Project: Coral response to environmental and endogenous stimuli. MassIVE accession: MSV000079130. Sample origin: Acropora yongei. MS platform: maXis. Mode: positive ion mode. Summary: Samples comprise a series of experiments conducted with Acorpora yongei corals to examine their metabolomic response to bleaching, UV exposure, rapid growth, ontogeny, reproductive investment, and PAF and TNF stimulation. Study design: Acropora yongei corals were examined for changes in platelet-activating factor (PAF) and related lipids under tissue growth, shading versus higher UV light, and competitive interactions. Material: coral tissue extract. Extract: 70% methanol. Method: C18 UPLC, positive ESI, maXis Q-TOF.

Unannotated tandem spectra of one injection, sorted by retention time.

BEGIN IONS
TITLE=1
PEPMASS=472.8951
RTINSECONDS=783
129.9907 27
135.0029 24
140.9570 27
158.9652 65
165.0637 21
183.0997 24
188.0665 17
200.9547 100
213.0164 21
226.9544 13
227.9645 14
243.9414 20
265.9708 20
270.9774 34
278.9856 18
297.1287 18
302.2033 21
402.2425 20
441.2681 24
467.1856 11
471.3417 14
END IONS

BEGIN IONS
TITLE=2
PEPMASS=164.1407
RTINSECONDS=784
105.0590 4
106.0712 7
106.1224 1
108.0832 5
115.0553 2
120.0800 24
121.0868 15
122.0846 3
132.0777 6
134.0970 43
135.1058 100
136.1091 20
137.1272 3
147.0913 10
148.1121 25
149.1193 18
150.1178 6
164.1446 16
END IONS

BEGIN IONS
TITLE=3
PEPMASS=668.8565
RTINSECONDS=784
128.9492 8
158.9653 25
161.0158 8
200.9607 8
226.9529 100
227.9568 10
228.9500 13
294.9332 18
326.9571 9
352.8979 11
362.9266 36
363.9447 9
387.2145 8
430.9181 43
431.9230 13
441.8416 10
446.8969 8
463.8798 8
498.8966 26
499.9135 9
532.7941 10
537.9146 8
566.8864 48
575.1594 11
599.0961 9
629.8530 8
634.4113 9
634.8784 9
END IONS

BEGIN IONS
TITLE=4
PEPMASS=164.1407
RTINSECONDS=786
92.0498 8
106.0712 6
118.9668 6
120.0804 25
121.0896 20
133.0883 15
134.0962 89
134.1327 4
135.1048 100
135.1627 5
136.1092 14
137.1109 5
146.0997 14
148.1134 21
149.1214 11
150.1178 11
164.1433 7
END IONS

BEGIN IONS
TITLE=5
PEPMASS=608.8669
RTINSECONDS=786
158.9685 5
159.9670 4
197.1113 3
200.9541 100
201.9619 5
226.9519 19
227.9558 3
242.9283 5
270.9872 4
282.9591 3
298.9225 4
306.8924 4
310.9334 5
336.9282 26
362.9280 4
378.9185 5
404.9152 6
405.1340 4
419.8585 3
430.9039 5
432.0407 3
446.8958 7
446.9069 5
493.3259 4
514.8936 4
534.8403 4
576.3915 3
606.4252 4
END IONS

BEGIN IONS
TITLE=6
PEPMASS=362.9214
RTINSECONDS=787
90.9763 29
158.9655 100
168.8648 5
182.8928 7
212.0454 7
215.0345 6
226.9519 61
230.0623 21
231.0674 5
232.0602 6
232.1005 5
233.0593 7
234.0234 5
235.7895 4
240.0585 14
241.0565 5
241.1801 3
242.0558 6
243.0599 5
243.1592 3
250.1573 4
295.0916 7
305.2213 7
336.3150 6
344.2335 5
344.3775 4
361.2202 6
361.2618 5
END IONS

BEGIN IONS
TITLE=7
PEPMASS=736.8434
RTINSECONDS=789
123.0408 6
158.9668 14
200.9493 18
226.9510 100
227.9556 10
242.9267 6
254.9485 5
336.9293 6
345.1458 5
362.9276 31
363.9389 6
364.9248 9
381.3091 5
391.3137 5
394.8846 5
422.3536 5
430.9128 27
430.9574 5
463.8769 5
468.8887 7
498.9030 22
566.8974 14
634.8730 15
638.8502 6
664.8080 5
666.8211 5
702.8564 15
703.8559 12
END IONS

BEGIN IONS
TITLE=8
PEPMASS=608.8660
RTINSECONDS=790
90.9754 4
158.9612 7
173.0799 3
200.9527 100
201.9521 7
210.0898 3
226.9528 15
238.9101 4
239.0947 3
242.9322 3
243.9630 3
247.1909 3
298.9081 3
306.8905 3
311.9222 3
336.9279 25
337.9327 4
362.9331 5
378.9112 8
398.9043 3
404.9229 5
408.8978 5
440.8749 3
442.8788 3
446.8943 6
564.8194 4
568.1208 3
604.8029 4
END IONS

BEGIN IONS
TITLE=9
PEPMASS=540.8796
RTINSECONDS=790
107.9672 4
135.0028 6
158.9633 10
174.9533 12
200.9534 100
201.1799 5
220.9379 7
226.9507 27
240.9029 4
242.9381 4
261.1212 5
266.9192 5
292.1172 4
310.9279 6
329.8995 3
336.9319 5
356.9427 3
362.9310 4
393.3036 4
400.8783 4
417.8130 4
440.8206 4
447.0559 5
462.8336 4
475.3116 4
501.8306 3
517.6283 4
538.7955 4
END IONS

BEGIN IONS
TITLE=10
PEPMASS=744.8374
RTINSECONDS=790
108.9454 9
132.9584 9
135.0028 10
140.0673 9
158.9657 13
200.9526 77
202.9684 10
226.9554 20
270.9794 11
294.9336 8
336.9281 100
337.9393 10
362.9259 21
377.8835 8
378.9139 8
381.2906 8
401.9366 9
404.9135 49
406.8455 8
406.9217 8
424.8885 11
430.9152 16
468.8644 10
472.9073 11
538.5969 10
606.8058 8
699.8372 9
742.4058 10
END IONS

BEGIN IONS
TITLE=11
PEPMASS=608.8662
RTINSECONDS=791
140.1452 5
158.9631 18
158.9891 6
200.9528 100
201.9562 7
220.9282 5
226.9534 34
242.9249 7
242.9462 5
243.9476 4
268.9427 5
270.9730 6
291.1454 4
306.9059 4
309.1378 5
310.9244 4
323.1104 5
336.9268 18
338.9293 4
362.9153 4
378.9185 11
398.8926 4
404.9236 6
416.8537 5
430.9204 5
434.8783 4
442.8623 5
536.8158 6
END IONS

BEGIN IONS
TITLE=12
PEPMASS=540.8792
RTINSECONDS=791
91.9847 5
125.0222 5
135.0005 5
158.9652 14
159.9718 4
174.9503 9
181.0829 5
199.0858 4
200.9523 100
220.9341 8
226.9508 23
236.9241 5
238.9072 4
248.9526 4
264.9202 5
268.9411 5
283.1194 5
293.1762 4
293.8990 5
310.9294 7
329.1339 4
334.8341 5
334.8874 5
372.9010 5
378.9067 5
404.9011 4
471.2248 4
474.1714 4
END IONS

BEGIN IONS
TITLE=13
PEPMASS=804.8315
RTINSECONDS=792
158.9613 34
200.9499 18
226.9499 100
242.9260 19
244.9557 14
288.9389 13
294.9333 14
362.9290 20
365.0955 17
394.8921 15
398.8918 15
424.8946 22
430.9096 33
444.8455 16
466.8831 14
467.9214 13
498.9004 16
534.8696 14
566.8829 17
566.8979 14
582.8975 16
601.8506 14
602.8662 23
629.0182 18
634.8661 17
671.7734 13
696.9238 16
702.8555 19
END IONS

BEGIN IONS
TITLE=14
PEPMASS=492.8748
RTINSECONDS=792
150.9772 11
153.9506 11
158.9641 22
162.9355 15
200.9508 19
204.9210 10
208.9462 11
209.0786 13
212.0908 10
216.9392 10
220.9362 100
226.9541 11
280.9970 11
288.9201 54
289.9056 10
289.9512 11
290.9247 19
293.1728 10
308.0016 11
308.9208 9
328.8884 9
332.9032 13
340.2969 10
365.2134 10
376.8476 12
398.9005 11
406.7935 11
415.8466 12
END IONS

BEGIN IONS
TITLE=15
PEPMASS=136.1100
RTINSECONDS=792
91.0546 8
93.0472 7
93.0606 10
94.0597 5
103.0491 5
105.0589 9
106.0664 14
107.0650 4
118.0644 7
119.0690 7
120.0813 58
121.0891 100
121.1583 3
122.0912 7
132.0798 5
134.0934 16
134.1095 10
136.1133 56
END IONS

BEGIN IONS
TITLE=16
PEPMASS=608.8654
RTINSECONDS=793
140.1429 7
158.9642 17
195.1017 7
198.9652 7
200.9529 100
200.9908 7
220.9342 9
226.9536 27
248.9119 7
250.1831 7
251.1557 8
266.9195 17
288.9225 20
305.2487 8
325.1600 7
334.9508 8
336.9288 20
340.1796 9
348.8863 7
350.8928 8
352.9148 7
360.8815 11
361.1440 7
380.9037 8
404.9185 8
424.8684 7
456.8168 8
488.8578 8
END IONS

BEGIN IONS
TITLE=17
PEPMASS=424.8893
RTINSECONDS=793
90.9742 13
158.9653 12
162.9407 11
169.0456 10
174.9023 13
209.0614 16
211.0964 13
216.9206 15
216.9412 12
220.9360 100
222.1131 8
222.9147 11
226.9081 10
242.8796 13
279.1553 11
286.9061 11
288.8545 9
288.9227 17
295.1492 8
312.8828 7
313.1984 14
326.8885 5
333.1794 9
360.1878 11
366.1574 10
378.3367 7
423.2168 8
END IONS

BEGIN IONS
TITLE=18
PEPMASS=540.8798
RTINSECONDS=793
135.0061 12
158.9636 24
174.9546 16
192.9450 11
200.9527 100
209.0816 14
220.9388 16
226.9532 48
244.9244 13
262.8965 14
266.9232 13
272.9522 11
324.8929 23
334.8853 21
336.9186 17
336.9405 14
350.9175 14
360.8848 12
362.8897 13
375.8672 16
376.8672 12
376.9019 12
378.9137 13
408.9923 14
420.8927 13
428.8321 13
447.9194 11
484.8453 15
END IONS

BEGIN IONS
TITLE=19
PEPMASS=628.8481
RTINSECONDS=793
158.9637 10
159.9643 15
218.9224 13
220.9375 28
226.9520 30
227.9508 10
271.1107 12
278.8993 14
288.9230 100
289.9238 11
291.2304 10
301.2217 9
324.8945 9
328.9066 10
346.9004 9
356.9054 15
372.8867 11
376.8675 10
376.9058 11
389.8621 11
421.8995 11
424.9080 13
440.8838 12
466.8761 13
484.8661 11
532.8074 10
556.8549 13
626.3859 11
END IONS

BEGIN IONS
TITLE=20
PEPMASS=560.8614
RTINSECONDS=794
106.9501 15
158.9688 12
210.9070 11
220.9365 55
222.9354 9
226.9523 47
227.9585 10
246.9595 14
262.9286 12
275.9589 13
282.9118 11
286.8588 11
286.9059 9
288.9220 100
350.8868 13
354.8415 11
369.1872 13
397.8281 11
414.8935 12
418.8686 12
420.7922 10
422.8662 10
445.8871 10
469.8132 9
482.8565 12
484.8659 12
498.8216 11
527.3362 10
END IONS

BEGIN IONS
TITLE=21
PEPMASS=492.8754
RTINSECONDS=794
90.9758 14
107.9652 14
129.9816 13
158.9609 17
162.9457 13
200.9576 12
201.0930 15
220.9360 100
226.9709 13
284.9306 12
288.9242 26
289.9129 13
307.1534 11
309.1763 12
310.9214 14
318.8816 14
335.1838 17
336.8546 12
345.1418 14
360.8300 16
371.2435 12
384.8678 12
390.8685 15
454.9342 12
486.8311 14
490.3416 13
491.2960 12
491.3438 14
END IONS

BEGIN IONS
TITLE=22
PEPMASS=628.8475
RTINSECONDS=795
140.1428 17
158.9635 26
200.9548 11
219.0832 11
220.9365 30
226.9497 38
271.1106 12
280.9036 14
288.9217 100
291.8079 11
292.9002 13
308.8824 14
328.1850 12
334.8778 14
356.9079 10
358.9084 11
408.8875 13
418.8960 13
424.9031 17
426.9505 11
442.8791 12
456.8634 11
473.8682 12
510.8410 11
548.8295 14
580.8044 11
614.7944 13
620.4128 11
END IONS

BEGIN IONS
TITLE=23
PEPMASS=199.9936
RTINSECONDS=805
100.0725 18
101.9460 16
112.9406 21
114.9193 16
117.9354 17
118.9447 19
120.9522 49
121.9985 20
122.9491 49
123.0824 15
124.9508 14
128.9353 15
133.9157 18
134.9416 28
135.9524 15
138.9459 17
138.9647 28
140.9597 100
142.9531 18
150.9565 14
158.9690 51
162.0575 16
169.9677 18
170.0766 18
174.9841 35
176.9819 33
181.9862 15
196.1117 14
END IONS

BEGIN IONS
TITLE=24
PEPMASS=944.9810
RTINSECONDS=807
252.0927 64
443.1086 53
674.8551 71
703.7429 47
719.7347 83
720.7869 46
742.6918 61
753.7372 53
759.6003 80
760.7416 57
760.8514 47
791.7971 39
804.7579 56
816.6747 63
835.8328 76
840.6672 100
864.7495 73
875.6456 59
884.6082 61
911.7816 34
944.9677 54
END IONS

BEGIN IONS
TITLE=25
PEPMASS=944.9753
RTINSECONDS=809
119.0295 100
330.9196 61
605.3021 35
698.9633 45
730.1362 60
754.0386 42
760.7095 39
770.0861 21
780.6819 39
784.8356 30
807.6294 42
812.6483 22
855.6448 74
888.7040 57
890.3007 83
914.1278 29
926.4622 22
END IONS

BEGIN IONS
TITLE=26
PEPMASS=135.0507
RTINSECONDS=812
92.0533 9
93.0566 12
95.0717 18
102.0473 17
106.0648 14
107.0776 15
108.0814 16
116.9326 16
116.9498 15
120.0797 30
121.0879 100
122.0920 31
124.0758 18
END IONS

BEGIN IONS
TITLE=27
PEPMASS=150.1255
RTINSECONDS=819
76.0026 2
91.0576 2
94.0750 1
100.0506 2
104.0514 1
105.0566 1
106.0640 2
107.0735 2
108.0819 2
115.0507 1
115.9468 1
116.9821 2
118.0642 4
119.0720 2
120.0808 17
121.0866 2
122.0447 2
122.0941 3
123.9517 1
131.0706 1
134.0968 45
135.1040 100
135.1590 1
136.1056 15
137.1089 3
138.1214 1
148.1124 1
150.1277 17
END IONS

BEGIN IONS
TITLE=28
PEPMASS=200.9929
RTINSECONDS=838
54.0819 11
96.9367 20
97.9379 14
101.9514 14
115.9597 13
116.9325 15
116.9821 15
120.9545 9
122.9478 68
123.9473 12
131.9790 9
138.9638 21
139.9508 12
140.9583 49
147.9357 8
150.9576 14
156.9783 12
157.9610 9
158.9700 100
159.9565 12
160.9675 8
161.0028 15
167.9190 14
168.9651 8
174.9725 10
175.9719 10
176.9785 56
178.9359 9
END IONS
